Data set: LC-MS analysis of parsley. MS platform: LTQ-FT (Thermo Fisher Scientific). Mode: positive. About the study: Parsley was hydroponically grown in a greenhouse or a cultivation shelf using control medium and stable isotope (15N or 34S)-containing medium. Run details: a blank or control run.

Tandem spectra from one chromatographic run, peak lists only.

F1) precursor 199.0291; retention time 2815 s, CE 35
big peaks (25-100%): 83.0695 157.9867
mid-size peaks (5-25%): 69.0304 72.0814 80.9964 86.0723 92.9564 95.0887 97.0727 99.9859 107.0748 111.0522 113.9477 121.0571 125.1198 128.0689 181.1195
small peaks (0-5%): 67.0403 96.1234 109.0762 180.1530

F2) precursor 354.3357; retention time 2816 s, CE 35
big peaks (25-100%): 336.2068
mid-size peaks (5-25%): 310.3798 312.9555 337.3494
small peaks (0-5%): 311.3304

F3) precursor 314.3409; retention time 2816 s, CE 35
big peaks (25-100%): 268.3329 273.0016 297.2634
mid-size peaks (5-25%): 127.0106 199.0485 244.0040 245.1705 255.2584 258.1620 271.7727 273.9856 278.1313 284.2220 288.0735 290.8200 293.0471
small peaks (0-5%): 213.1120

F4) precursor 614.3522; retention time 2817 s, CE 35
big peaks (25-100%): 596.1759 597.3442
mid-size peaks (5-25%): 221.1498 251.0756 271.1452 283.1643 307.3384 411.7454 476.0673 494.1370 512.2861 518.9141 521.2999 549.6903 560.7106 568.2205 572.3570 577.2697 578.4148 581.2061 585.3083 593.9325

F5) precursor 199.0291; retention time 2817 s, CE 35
big peaks (25-100%): 157.9476
mid-size peaks (5-25%): 68.9248 80.9392 82.9813 92.9729 95.0517 97.0766 107.0730 111.0525 114.0085 121.0299 181.0764
small peaks (0-5%): 72.0021 79.0129 100.1003 128.0404

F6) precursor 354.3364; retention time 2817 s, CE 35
big peaks (25-100%): 336.3103
mid-size peaks (5-25%): 267.1021 307.6642 312.8702 317.9622 330.9103 335.6936 337.2824 338.0276
small peaks (0-5%): 309.3295

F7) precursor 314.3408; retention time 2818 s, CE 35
big peaks (25-100%): 296.3197
mid-size peaks (5-25%): 273.0707

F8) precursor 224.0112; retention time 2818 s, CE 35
big peaks (25-100%): 182.9463
mid-size peaks (5-25%): 153.0343 200.8787 205.2436 207.0968 208.0424
small peaks (0-5%): 152.0906 177.0546

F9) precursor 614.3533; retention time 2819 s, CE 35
big peaks (25-100%): 595.3714 596.2897
mid-size peaks (5-25%): 227.2369 287.2798 307.1979 314.0514 314.9968 367.4120 403.9705 451.7656 506.2166 519.1890 523.4381 555.7730 568.1292 572.0325 573.0054 578.3693 585.4307 596.9976 597.6062 605.8745

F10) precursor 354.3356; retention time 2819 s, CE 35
big peaks (25-100%): 326.3984
mid-size peaks (5-25%): 336.3217

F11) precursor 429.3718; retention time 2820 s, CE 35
big peaks (25-100%): 393.4803 411.3758
mid-size peaks (5-25%): 163.1691 175.0305 221.2560 235.1684 247.2285 275.1994 289.2708 331.3611 341.2383 387.8746
small peaks (0-5%): 203.1117 309.2648 382.8756 419.9462

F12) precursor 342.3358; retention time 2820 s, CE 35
big peaks (25-100%): 324.3518
mid-size peaks (5-25%): 301.1775 313.7863

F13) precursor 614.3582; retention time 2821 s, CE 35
big peaks (25-100%): 285.7418 568.1058 576.1129 596.2699 596.9678 597.5995 605.0341
mid-size peaks (5-25%): 287.1620 287.9877 290.7377 317.1682 325.0743 499.0040 516.9152 521.1639 526.3088 553.4346 569.0924 572.9619 576.9493 577.9725 594.3976

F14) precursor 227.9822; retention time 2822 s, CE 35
big peaks (25-100%): 186.9631
small peaks (0-5%): 210.2013

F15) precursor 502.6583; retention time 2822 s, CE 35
big peaks (25-100%): 456.4060 484.1550 485.2052
mid-size peaks (5-25%): 258.0271 283.3097 368.8112 396.6792 397.4778 438.8532 446.8993 458.2880 461.0387 462.0706 467.3611 474.7126 480.5578 486.4341
small peaks (0-5%): 240.7514 354.2658 368.0741 404.1346 487.0788

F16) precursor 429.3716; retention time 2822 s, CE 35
big peaks (25-100%): 175.2164 199.1168 235.1807 289.3495 341.3751 383.4451 387.6909 393.4528 410.7457
mid-size peaks (5-25%): 147.0113 149.1096 171.1729 230.8156 233.1053 275.2368 297.2640 301.3101 314.3454 315.3501 317.1714 327.7731 340.6769

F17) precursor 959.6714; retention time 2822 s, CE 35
big peaks (25-100%): 339.0965 383.1604 741.9229 832.7715 860.7166 869.4857 873.5791 904.8636 923.8538 939.5336 941.1162
mid-size peaks (5-25%): 923.2160 941.9391

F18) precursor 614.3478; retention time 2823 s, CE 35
big peaks (25-100%): 567.9263 596.2822
mid-size peaks (5-25%): 205.0112 265.9789 286.9791 354.3722 464.4094 480.8389 489.4147 509.6104 515.8815 528.0972 550.4902 551.3272 556.7695 569.2641 572.7986 573.9417 581.9847 586.0991 597.3356 602.8867

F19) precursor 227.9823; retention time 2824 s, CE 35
big peaks (25-100%): 186.9330
mid-size peaks (5-25%): 210.0575

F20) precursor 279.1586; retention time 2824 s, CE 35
big peaks (25-100%): 204.8238
mid-size peaks (5-25%): 149.0305 166.9775 201.1370 237.1475 238.0558 261.1152
small peaks (0-5%): 221.0875

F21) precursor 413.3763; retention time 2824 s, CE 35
big peaks (25-100%): 395.3915
mid-size peaks (5-25%): 255.2656 273.3176 301.1830
small peaks (0-5%): 159.1489 161.1840 201.2506 349.2534 371.1472 384.1550

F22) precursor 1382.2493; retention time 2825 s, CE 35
big peaks (25-100%): 888.3101 1320.0352 1363.7229 1365.4528

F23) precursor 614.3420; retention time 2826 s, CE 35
big peaks (25-100%): 331.3046 375.1961 414.3486 442.7713 568.0657 578.1183 596.1041 597.3332
mid-size peaks (5-25%): 207.1541 278.9047 337.0995 395.3154 471.8504 517.0328 521.3405 530.6828 570.0233 571.1776 572.1323 573.0413 586.7564 600.7550

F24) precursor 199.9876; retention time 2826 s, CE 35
big peaks (25-100%): 158.8902

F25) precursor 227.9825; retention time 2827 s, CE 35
big peaks (25-100%): 186.8679
mid-size peaks (5-25%): 210.0961

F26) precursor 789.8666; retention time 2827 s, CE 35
big peaks (25-100%): 272.9994 396.1650 728.0539 743.6871 753.7019 771.4313 772.3323 777.0992
mid-size peaks (5-25%): 358.8535 456.2176 461.3687 472.5042 522.1962 778.9193

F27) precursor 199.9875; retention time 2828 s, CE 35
big peaks (25-100%): 158.8491

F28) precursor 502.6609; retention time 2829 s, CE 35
big peaks (25-100%): 458.8087 484.2357 485.4677
mid-size peaks (5-25%): 249.0908 251.1955 305.1823 372.4086 379.1896 401.7327 406.1598 446.2245 457.4759 466.2399 487.9695 494.0364
small peaks (0-5%): 461.1938

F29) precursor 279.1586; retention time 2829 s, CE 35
big peaks (25-100%): 204.8538
mid-size peaks (5-25%): 149.0117 166.9815 201.0442 237.1872 237.9993 261.1134

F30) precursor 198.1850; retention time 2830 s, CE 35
big peaks (25-100%): 68.9673 80.9433 82.9461 93.0769 94.9708 97.0147 100.0445 107.1004 111.0203 121.0278 156.9239 180.1467
mid-size peaks (5-25%): 66.9689 72.0313 79.0116 85.9425 104.9473 114.1195 128.1562 155.9563 163.1989 181.1911

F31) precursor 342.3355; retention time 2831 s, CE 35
big peaks (25-100%): 324.3333

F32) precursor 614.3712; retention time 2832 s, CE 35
big peaks (25-100%): 251.8038 273.1319 287.1818 311.1929 374.6878 441.0364 462.0297 522.0544 570.9744 578.2986 595.7573 596.5026 597.3369
mid-size peaks (5-25%): 286.0124 335.2006 366.9905 382.7823 447.1801 509.3275 512.7762 551.5762 552.6532

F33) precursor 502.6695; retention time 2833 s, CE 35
big peaks (25-100%): 455.9423 457.6825 460.8738 484.2910 485.4127
mid-size peaks (5-25%): 177.1924 182.9900 266.7295 317.1864 324.6670 349.2286 370.3293 374.8612 396.2560 412.4161 413.2577 423.1393 440.8431 458.9679 467.4000 476.3825 478.8674

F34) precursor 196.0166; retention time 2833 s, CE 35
big peaks (25-100%): 137.9860 154.9134
mid-size peaks (5-25%): 124.0613 133.1380 139.0190 151.9631 163.0409 177.1016 178.1662
small peaks (0-5%): 110.1010 153.0177

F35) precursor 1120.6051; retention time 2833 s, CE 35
big peaks (25-100%): 878.3615
mid-size peaks (5-25%): 678.0487 990.0142 994.5850

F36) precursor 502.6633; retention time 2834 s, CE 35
big peaks (25-100%): 484.2061 485.2909
mid-size peaks (5-25%): 280.9903 300.2881 359.1774 370.0833 371.1352 396.0669 412.7234 428.2842 448.0317 456.9211 459.7560 467.0679 492.5391
small peaks (0-5%): 297.3107 330.1884 332.3122 429.0352 464.0456 488.3289

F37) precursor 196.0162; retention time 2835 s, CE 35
big peaks (25-100%): 137.9540 154.9662
mid-size peaks (5-25%): 89.0340 139.0966 176.9747 178.0216 179.1284
small peaks (0-5%): 124.0903 151.9429

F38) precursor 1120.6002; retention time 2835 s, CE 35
big peaks (25-100%): 778.0655 1100.4122 1103.2795
mid-size peaks (5-25%): 1094.5717

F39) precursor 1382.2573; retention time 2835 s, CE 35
big peaks (25-100%): 668.6376 1273.9824 1335.6017 1339.5359 1364.5388
mid-size peaks (5-25%): 1310.4768

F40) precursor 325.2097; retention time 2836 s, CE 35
big peaks (25-100%): 268.1728 269.1757
mid-size peaks (5-25%): 307.1791
small peaks (0-5%): 212.1293

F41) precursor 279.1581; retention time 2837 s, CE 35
big peaks (25-100%): 148.9130 204.8572
mid-size peaks (5-25%): 166.9827 237.0283 237.9619 261.2351

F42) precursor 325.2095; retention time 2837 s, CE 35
big peaks (25-100%): 268.1526 269.2041
mid-size peaks (5-25%): 307.1896

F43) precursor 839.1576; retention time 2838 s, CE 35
big peaks (25-100%): 608.5063 692.6279 793.0911 821.1156
mid-size peaks (5-25%): 711.1758 729.8242 781.1921 796.6276 809.3712 823.1406 827.3897

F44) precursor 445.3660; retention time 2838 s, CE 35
big peaks (25-100%): 426.7287 427.4264
mid-size peaks (5-25%): 151.1966 189.1915 233.1993 287.2404 314.9195 372.0114 399.3103 402.2897 403.2871 404.0591 409.3383 417.9607 428.4684 429.2478 434.8669
small peaks (0-5%): 237.0289 279.0070 307.2975 343.2596 386.1490

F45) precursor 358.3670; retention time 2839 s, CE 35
big peaks (25-100%): 106.0816 312.3393 339.8341
mid-size peaks (5-25%): 102.0288 295.1555 316.8549 321.9577 330.3361 349.0238
small peaks (0-5%): 154.1251 313.2038

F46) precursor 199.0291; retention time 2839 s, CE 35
big peaks (25-100%): 157.8951
mid-size peaks (5-25%): 69.0264 79.0109 81.0580 83.0663 92.9778 95.0043 97.0063 100.0762 106.9900 111.1161 120.9570 125.1049 163.1692 181.1042
small peaks (0-5%): 72.0181 86.0608 113.9796 128.0302

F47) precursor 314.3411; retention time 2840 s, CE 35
big peaks (25-100%): 296.3096
mid-size peaks (5-25%): 272.9874

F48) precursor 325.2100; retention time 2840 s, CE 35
big peaks (25-100%): 268.1185 269.2551
mid-size peaks (5-25%): 307.2620

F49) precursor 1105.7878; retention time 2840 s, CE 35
big peaks (25-100%): 369.9859 680.3475 738.0434 931.6663 1005.8950 1082.1431 1088.2952

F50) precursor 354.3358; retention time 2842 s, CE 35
big peaks (25-100%): 326.4069
mid-size peaks (5-25%): 336.2647

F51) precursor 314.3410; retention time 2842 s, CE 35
big peaks (25-100%): 296.3213
mid-size peaks (5-25%): 273.0098
small peaks (0-5%): 268.3073

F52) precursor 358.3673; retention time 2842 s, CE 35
big peaks (25-100%): 340.4057
mid-size peaks (5-25%): 106.0819

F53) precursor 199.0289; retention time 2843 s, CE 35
big peaks (25-100%): 157.8937
mid-size peaks (5-25%): 68.9917 81.0282 83.0598 86.0905 92.9808 95.0111 97.1092 107.0998 111.0874 114.0927 121.0051 128.0684 180.1959 181.0866
small peaks (0-5%): 100.0843 109.1081

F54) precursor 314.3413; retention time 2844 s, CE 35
big peaks (25-100%): 296.3059
mid-size peaks (5-25%): 273.0776

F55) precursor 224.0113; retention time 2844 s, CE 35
big peaks (25-100%): 182.8748
mid-size peaks (5-25%): 152.0128 152.9772 200.7911 205.1724 207.1967 208.1210

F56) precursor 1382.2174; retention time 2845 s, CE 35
big peaks (25-100%): 1367.7368

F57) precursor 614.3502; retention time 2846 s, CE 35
big peaks (25-100%): 596.2115 597.1671
mid-size peaks (5-25%): 404.0148 421.5060 459.1445 463.1851 488.2048 517.7873 530.8773 551.3270 558.4985 568.5475 578.1582 579.5323 595.2224
small peaks (0-5%): 265.0273 285.3300 360.3226 407.2630 437.3203 572.2479 609.5330

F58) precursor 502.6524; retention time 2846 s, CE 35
big peaks (25-100%): 485.3659
mid-size peaks (5-25%): 171.9690 280.8830 373.0912 377.2040 385.7514 415.6724 421.7578 425.0222 430.4204 439.6829 456.3878 460.5583 465.9467 474.4933 480.3376 482.9364 484.0912
small peaks (0-5%): 295.8235 391.1732 431.1142

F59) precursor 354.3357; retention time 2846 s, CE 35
big peaks (25-100%): 336.3093
mid-size peaks (5-25%): 309.8074 337.3377
small peaks (0-5%): 322.1907 327.3388

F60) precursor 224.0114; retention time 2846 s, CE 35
big peaks (25-100%): 183.0021
mid-size peaks (5-25%): 152.0052 153.0154 200.9498 205.1110 207.1085 208.0984
small peaks (0-5%): 206.0824

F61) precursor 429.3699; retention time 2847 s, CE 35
big peaks (25-100%): 411.3192
mid-size peaks (5-25%): 203.1341 235.2372 253.2422 261.1208 287.3448 289.3121 340.9633 383.3333 387.7292 393.4308 412.2622
small peaks (0-5%): 149.0944 159.1416 163.0527 207.0946 221.2326 243.1786 247.0002 313.2871 385.6555

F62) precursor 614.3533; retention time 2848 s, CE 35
big peaks (25-100%): 568.2016 595.9747 597.2773
mid-size peaks (5-25%): 223.1183 271.2987 287.0156 328.7024 358.4238 360.3488 367.3348 432.9491 459.7620 470.4913 477.0379 491.4476 509.3074 515.8270 554.9766 572.7972 579.3565 582.4052 605.4744

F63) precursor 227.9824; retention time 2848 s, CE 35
big peaks (25-100%): 186.9296
mid-size peaks (5-25%): 210.1632
